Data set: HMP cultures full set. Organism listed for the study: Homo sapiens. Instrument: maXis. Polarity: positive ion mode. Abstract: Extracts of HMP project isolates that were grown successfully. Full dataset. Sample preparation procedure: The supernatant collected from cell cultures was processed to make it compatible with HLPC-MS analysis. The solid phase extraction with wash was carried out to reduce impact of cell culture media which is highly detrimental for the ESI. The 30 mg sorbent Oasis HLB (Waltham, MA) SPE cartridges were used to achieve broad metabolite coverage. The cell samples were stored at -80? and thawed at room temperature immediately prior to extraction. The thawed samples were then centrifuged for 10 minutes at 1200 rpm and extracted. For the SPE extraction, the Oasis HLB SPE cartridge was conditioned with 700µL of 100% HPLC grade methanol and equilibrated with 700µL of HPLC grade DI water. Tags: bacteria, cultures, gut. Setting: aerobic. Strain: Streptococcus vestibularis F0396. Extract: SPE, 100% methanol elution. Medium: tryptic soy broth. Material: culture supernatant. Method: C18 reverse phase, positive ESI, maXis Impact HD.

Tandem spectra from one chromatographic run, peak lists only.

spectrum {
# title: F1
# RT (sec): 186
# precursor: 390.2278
n	Mass	intensity
1	86.0867	8
2	115.0422	4
3	117.0498	4
4	120.0705	14
5	130.0530	5
6	132.0722	21
7	159.0910	5
8	188.1352	97
9	189.1384	10
10	231.1505	4
11	245.1554	26
12	246.1599	5
13	273.1508	44
14	274.1560	7
15	277.1446	100
16	278.1503	15
17	388.1826	4
18	390.2278	69
}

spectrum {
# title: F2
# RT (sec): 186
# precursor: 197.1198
n	Mass	intensity
1	74.9205	8
2	107.0740	7
3	111.0356	6
4	124.1025	14
5	141.1342	12
6	153.1121	6
7	154.0627	14
8	161.1047	10
9	163.1213	5
10	167.0638	7
11	169.1191	11
12	170.0866	9
13	170.1714	7
14	180.0983	9
15	197.1207	100
}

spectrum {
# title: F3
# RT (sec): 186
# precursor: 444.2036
n	Mass	intensity
1	86.0883	20
2	104.0405	14
3	116.0577	12
4	136.0687	14
5	184.1229	13
6	188.0667	32
7	207.0888	19
8	229.1444	100
9	230.1508	10
10	301.1618	12
11	306.2047	11
12	313.1059	15
13	326.1640	14
14	341.1850	12
15	388.1717	11
16	398.2858	10
17	442.1888	23
18	442.2105	23
}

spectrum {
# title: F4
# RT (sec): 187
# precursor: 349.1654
n	Mass	intensity
1	86.0887	10
2	87.0899	3
3	116.0592	4
4	120.0717	100
5	121.0732	4
6	133.0540	3
7	149.0508	5
8	156.0941	36
9	166.0781	69
10	167.0784	6
11	190.1405	3
12	226.0287	3
13	245.1211	4
14	258.1078	3
15	331.1685	4
16	343.1378	4
17	347.1252	3
18	349.1653	13
}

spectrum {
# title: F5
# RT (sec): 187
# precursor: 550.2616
n	Mass	intensity
1	116.0595	25
2	120.0707	23
3	136.0679	49
4	155.0695	18
5	157.1280	12
6	183.1445	31
7	212.1346	13
8	215.1228	23
9	215.1431	13
10	226.1038	19
11	230.1060	100
12	231.1010	12
13	245.1040	18
14	252.1249	12
15	326.1937	13
16	337.2142	11
17	359.1499	23
18	365.2136	25
}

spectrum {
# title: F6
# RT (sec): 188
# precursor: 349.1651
n	Mass	intensity
1	86.0889	14
2	87.0956	7
3	116.0606	13
4	120.0702	100
5	156.0932	36
6	164.0352	8
7	166.0776	92
8	192.0569	8
9	195.0822	8
10	213.0182	7
11	235.0971	6
12	252.1210	9
13	266.0682	7
14	291.1707	8
15	303.1668	7
16	330.8775	8
17	337.1320	9
18	349.1632	55
}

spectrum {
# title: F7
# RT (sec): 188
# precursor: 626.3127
n	Mass	intensity
1	116.0610	19
2	160.0426	11
3	178.0527	51
4	183.1409	41
5	188.0374	12
6	206.0476	42
7	211.1358	76
8	212.1377	7
9	229.1469	11
10	273.1255	96
11	274.1292	14
12	301.1200	62
13	302.1234	10
14	326.1978	100
15	327.1997	17
16	398.1715	82
17	399.1749	17
18	511.2529	24
}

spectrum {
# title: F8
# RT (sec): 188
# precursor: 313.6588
n	Mass	intensity
1	86.0865	8
2	116.0616	60
3	117.0626	5
4	160.0422	21
5	178.0528	100
6	179.0558	14
7	183.1429	4
8	186.0878	4
9	188.0352	17
10	205.0636	5
11	206.0472	50
12	217.0621	4
13	231.0794	8
14	273.1248	78
15	274.1312	8
16	277.2054	9
17	301.1208	54
18	302.1270	7
}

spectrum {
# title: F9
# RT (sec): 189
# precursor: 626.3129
n	Mass	intensity
1	116.0611	15
2	160.0416	9
3	178.0522	39
4	183.1407	41
5	188.0366	11
6	206.0473	35
7	211.1356	65
8	212.1380	9
9	229.1461	11
10	273.1255	88
11	274.1279	11
12	301.1203	56
13	302.1212	10
14	326.1978	100
15	327.2005	15
16	398.1712	69
17	399.1742	16
18	511.2520	25
}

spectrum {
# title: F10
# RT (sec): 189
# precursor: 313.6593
n	Mass	intensity
1	86.0878	16
2	116.0608	62
3	117.0641	8
4	132.0447	7
5	160.0396	16
6	178.0521	76
7	179.0540	6
8	183.1403	7
9	188.0408	9
10	205.0657	5
11	206.0467	56
12	207.0530	6
13	255.1186	6
14	273.1265	100
15	274.1260	12
16	277.2043	7
17	301.1193	69
18	302.1251	9
}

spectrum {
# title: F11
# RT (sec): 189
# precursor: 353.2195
n	Mass	intensity
1	121.0727	2
2	125.0595	2
3	153.0541	2
4	178.0603	2
5	196.1188	2
6	214.0655	3
7	229.1458	2
8	251.1146	2
9	271.0456	2
10	275.1054	2
11	281.1922	3
12	335.2053	3
13	338.6606	2
14	340.1786	2
15	343.0608	3
16	347.0819	2
17	351.1974	13
18	353.2179	100
}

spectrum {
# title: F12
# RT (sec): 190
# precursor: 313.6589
n	Mass	intensity
1	86.0859	16
2	116.0607	57
3	125.0852	4
4	133.0286	5
5	137.0918	6
6	155.1032	5
7	160.0428	14
8	178.0523	50
9	183.1349	7
10	186.0921	7
11	188.0386	10
12	200.1590	18
13	206.0497	41
14	273.1266	100
15	274.1295	8
16	295.2141	7
17	301.1225	37
18	302.1214	7
}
